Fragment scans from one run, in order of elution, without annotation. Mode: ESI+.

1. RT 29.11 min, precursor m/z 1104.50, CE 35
557.38 3
717.41 20
828.39 2
846.44 14
957.39 2
975.53 11
1042.60 2
1060.53 5
1068.57 4
1069.58 2
1086.49 100
1087.52 6

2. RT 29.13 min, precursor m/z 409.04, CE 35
231.97 25
234.03 8
260.14 10
265.27 8
266.15 14
274.02 7
302.01 9
315.01 9
317.97 22
320.09 22
323.06 38
337.13 8
349.96 7
354.99 9
363.09 14
365.10 12
381.04 9
388.99 7
390.20 37
391.00 100
392.12 32
408.92 8

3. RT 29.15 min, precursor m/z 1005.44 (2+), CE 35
620.27 30
751.39 29
880.48 45
883.97 13
890.69 12
932.29 13
963.56 17
964.42 22
969.14 16
972.47 22
973.38 27
978.27 15
978.99 12
984.65 20
986.68 54
987.63 100
991.53 16
1121.58 36
1259.45 19
1372.45 14
1390.40 15
1566.64 72

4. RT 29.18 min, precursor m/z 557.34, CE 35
175.17 25
252.13 12
270.04 23
288.26 7
337.18 10
355.22 12
365.12 17
372.27 8
383.17 14
400.26 6
443.27 7
479.40 8
495.41 12
496.50 7
497.33 14
513.34 46
521.37 14
522.39 15
523.35 8
538.52 14
539.29 100
540.34 94

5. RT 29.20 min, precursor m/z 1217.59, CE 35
540.19 15
557.44 14
673.35 5
699.55 9
700.59 12
717.45 83
828.54 8
829.45 5
845.92 3
846.54 55
957.60 13
975.47 100
1025.43 5
1043.61 4
1126.61 9
1155.57 4
1173.63 49
1181.66 8
1182.63 9
1198.51 4
1199.53 46
1200.66 23

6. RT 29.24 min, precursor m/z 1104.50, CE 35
540.41 2
557.35 2
717.38 19
828.49 2
846.53 16
975.49 11
1042.49 4
1060.64 6
1068.58 3
1069.63 2
1086.51 100
1087.54 5

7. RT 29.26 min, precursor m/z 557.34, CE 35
175.16 17
252.14 11
270.08 14
328.27 7
355.26 8
365.15 18
371.20 6
372.21 7
383.32 10
443.14 7
462.93 11
479.40 8
495.39 8
496.48 8
497.41 12
513.32 44
521.12 17
522.30 13
537.04 8
538.22 8
539.20 100
540.32 92

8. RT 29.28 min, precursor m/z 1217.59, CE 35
539.64 5
540.43 11
557.44 14
699.39 6
700.42 8
717.41 83
828.56 16
846.46 57
957.51 22
974.87 10
975.54 100
1025.14 5
1119.98 5
1126.64 17
1155.54 5
1173.07 16
1173.74 42
1181.54 11
1182.48 14
1198.94 17
1199.62 29
1200.49 43

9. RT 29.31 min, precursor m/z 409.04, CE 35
231.99 33
234.01 9
260.11 10
266.05 23
273.94 12
286.06 9
302.08 7
314.79 12
317.09 7
318.03 34
320.09 17
323.04 55
355.02 11
363.15 20
364.90 15
372.34 7
381.23 8
389.16 9
390.23 53
390.99 100
391.97 38
408.90 11

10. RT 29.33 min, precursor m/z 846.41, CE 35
523.51 2
540.31 5
557.33 6
603.47 3
699.33 3
700.49 4
717.39 51
724.14 3
731.88 7
755.33 5
786.12 3
799.50 3
802.38 11
807.71 3
809.80 13
810.63 5
811.46 4
813.94 2
823.87 2
827.13 7
828.36 100
829.50 32

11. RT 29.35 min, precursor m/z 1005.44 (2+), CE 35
620.37 27
751.43 31
875.03 11
880.49 29
890.77 21
940.65 18
963.30 14
964.27 12
972.43 18
973.64 16
977.96 14
978.94 15
984.59 22
986.86 80
987.72 100
988.67 20
990.82 11
991.47 11
1121.73 11
1390.59 18
1479.66 13
1566.74 71

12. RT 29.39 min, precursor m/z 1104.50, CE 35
557.45 4
700.37 2
717.44 23
828.45 3
846.54 14
975.65 11
1060.53 5
1067.65 2
1068.49 4
1069.57 2
1086.56 100
1087.64 8

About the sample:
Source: Homo sapiens
Acquired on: Thermo LTQ XL
Study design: In-gel proteomic characterization of pooled exercise-induced sweat to deepen coverage of the sweat protein content. Pooled sweat was separated on two SDS-PAGE gels with different loading (peptide-based vs protein-based), and gel slices were analysed.
Fraction: gel slice 4
Method: gel loaded with 175ug_Peptide
Material: sweat
Treatment: exercise on treadmill
Title: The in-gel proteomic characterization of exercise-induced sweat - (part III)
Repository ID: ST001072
